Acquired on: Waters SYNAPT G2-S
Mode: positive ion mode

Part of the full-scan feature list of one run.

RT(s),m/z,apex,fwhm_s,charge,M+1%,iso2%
629,329.193,6.3e2,85,-,-,-
629,268.851,6.2e2,105,-,-,-
629,193.132,5.3e2,186,-,-,-
629,125.072,5.2e2,246,-,-,-
629,472.813,4.1e2,90,-,-,-
629,133.077,4.0e2,206,-,-,-
633,532.847,5.2e2,28,-,-,-
633,191.130,4.0e2,129,-,-,-
633,155.155,3.2e2,17,-,-,-
633,134.071,3.0e2,57,-,-,-
638,802.793,4.8e2,65,-,-,-
638,359.203,4.3e2,60,-,-,-
638,384.847,4.2e2,57,-,-,-
638,259.152,4.1e2,65,-,-,-
638,151.088,3.3e2,28,-,-,-
638,656.793,3.1e2,81,-,-,-
638,422.883,3.1e2,28,-,-,-
638,245.139,2.9e2,44,-,-,-
638,572.834,2.9e2,25,-,-,-
638,665.299,2.8e2,28,-,-,-
641,315.178,1.2e3,226,-,-,-
641,199.181,1.2e3,158,-,-,-
641,147.092,5.4e2,145,-,-,-
641,139.124,4.9e2,214,-,-,-
641,770.850,4.4e2,110,-,-,-
641,251.126,4.0e2,61,-,-,-
641,614.810,3.4e2,28,-,-,-
641,703.545,2.9e2,17,-,-,-
646,162.103,8.9e2,231,-,-,-
646,719.521,7.6e2,35,-,-,-
646,152.119,6.1e2,150,-,-,-
646,382.317,5.7e2,173,-,-,-
646,719.541,5.4e2,25,-,-,-
646,139.099,4.7e2,138,-,-,-
646,178.134,4.0e2,48,-,-,-
646,153.103,3.9e2,178,-,-,-
646,179.119,3.8e2,93,-,-,-
646,733.543,3.6e2,20,-,-,-
646,175.098,3.0e2,121,-,-,-
646,375.250,3.0e2,41,-,-,-
649,381.108,6.2e2,57,-,-,-
649,621.375,5.4e2,28,-,-,-
649,221.163,4.4e2,109,-,-,-
649,303.105,4.2e2,93,-,-,-
649,488.872,3.7e2,97,-,-,-
649,138.092,3.3e2,23,-,-,-
649,241.106,3.0e2,17,-,-,-
649,405.262,2.4e2,28,-,-,-
654,360.244,1.6e3,246,-,-,-
654,530.847,6.3e2,25,-,-,-
654,682.798,4.3e2,125,-,-,-
654,137.072,4.2e2,33,-,-,-
654,291.157,3.6e2,72,-,-,-
654,214.253,3.1e2,37,-,-,-
654,593.221,2.7e2,32,-,-,-
654,271.116,2.6e2,28,-,-,-
658,261.131,1.3e3,246,-,-,-
658,294.939,7.0e2,110,-,-,-
658,104.072,5.5e2,60,-,-,-
658,759.226,5.1e2,43,-,-,-
658,277.105,4.0e2,158,-,-,-
658,128.954,3.3e2,41,-,-,-
658,174.104,3.3e2,41,-,-,-
658,720.520,3.0e2,44,-,-,-
658,733.566,2.6e2,45,-,-,-
661,610.184,8.2e2,142,1,56,-
661,786.829,5.9e2,81,-,-,-
661,537.358,5.7e2,32,-,-,-
661,151.124,5.0e2,133,-,-,-
661,838.838,3.8e2,133,-,-,-
661,289.069,3.8e2,48,-,-,-
661,184.113,3.7e2,88,-,-,-
661,698.775,3.5e2,28,-,-,-
661,818.778,3.4e2,52,-,-,-
661,846.707,3.3e2,48,-,-,-
661,522.601,2.6e2,23,-,-,-
661,269.137,2.5e2,25,-,-,-
661,255.058,2.1e2,23,-,-,-
666,582.402,2.2e3,17,-,-,-
666,579.924,1.3e3,17,-,-,-
666,779.150,1.3e3,37,1,31,70
666,258.280,7.8e2,90,-,-,-
666,245.137,5.4e2,48,-,-,-
666,436.862,5.2e2,37,-,-,-
666,760.215,4.9e2,32,-,-,-
666,759.213,4.1e2,28,-,-,-
666,167.080,3.9e2,65,-,-,-
666,194.131,3.6e2,57,-,-,-
666,231.251,3.2e2,25,-,-,-
669,780.148,1.2e3,37,1,77,48
669,111.092,8.6e2,218,-,-,-
669,758.224,8.1e2,28,-,-,-
669,514.880,6.1e2,28,-,-,-
669,692.834,4.6e2,65,-,-,-
669,829.725,3.8e2,20,-,-,-
669,401.140,3.4e2,40,-,-,-
669,339.158,3.2e2,60,-,-,-
669,354.896,2.8e2,48,-,-,-
669,820.778,2.4e2,28,-,-,-
674,691.491,6.6e2,28,-,-,-
